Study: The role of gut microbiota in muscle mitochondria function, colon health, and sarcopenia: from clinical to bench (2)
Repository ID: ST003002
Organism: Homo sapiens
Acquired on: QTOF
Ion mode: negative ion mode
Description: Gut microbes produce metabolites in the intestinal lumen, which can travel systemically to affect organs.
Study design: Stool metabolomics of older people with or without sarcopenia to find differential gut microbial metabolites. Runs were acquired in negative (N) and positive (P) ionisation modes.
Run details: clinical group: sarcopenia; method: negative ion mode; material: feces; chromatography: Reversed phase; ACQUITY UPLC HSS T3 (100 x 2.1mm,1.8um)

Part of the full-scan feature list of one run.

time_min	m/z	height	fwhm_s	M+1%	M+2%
3.72	439.124	7.4e2	3	-	-
3.72	361.131	6.0e2	3	-	-
3.73	267.090	9.5e2	21	-	-
3.73	115.077	6.2e2	3	-	-
3.73	475.099	4.9e2	2	-	-
3.73	388.126	4.2e2	2	-	-
3.73	259.119	3.4e2	2	-	-
3.73	311.114	9.7e2	5	-	-
3.73	400.136	6.7e2	3	-	-
3.73	222.830	5.5e2	49	-	-
3.73	327.088	4.4e2	2	-	-
3.73	229.108	3.5e2	6	-	-
3.74	327.105	5.1e2	2	-	-
3.74	331.118	3.6e2	2	-	-
3.74	253.116	3.5e2	2	-	-
3.74	955.968	3.1e2	18	-	-
3.75	363.144	5.8e2	2	-	-
3.75	119.037	3.1e2	6	-	-
3.76	243.161	7.7e2	2	-	-
3.76	359.110	6.6e2	2	-	-
3.76	299.943	6.3e2	2	-	-
3.76	317.160	3.8e2	5	-	-
3.76	237.113	3.3e2	2	-	-
3.76	420.978	3.1e2	2	-	-
3.77	261.134	1.0e3	3	-	-
3.77	335.919	7.5e2	2	-	-
3.77	333.922	6.7e2	3	-	-
3.77	206.082	6.5e2	3	-	-
3.77	164.035	6.0e2	2	-	-
3.77	120.046	5.3e2	2	-	-
3.77	212.092	5.2e2	2	-	-
3.77	497.179	3.1e2	3	-	-
3.77	981.016	2.5e2	7	-	-
3.78	297.947	8.7e2	3	-	-
3.78	243.899	3.1e2	3	-	-
3.78	179.071	1.1e3	3	-	-
3.79	641.234	2.5e2	3	-	-
3.80	405.118	9.9e2	9	-	-
3.80	165.056	6.6e2	4	-	-
3.80	225.112	5.8e2	7	-	-
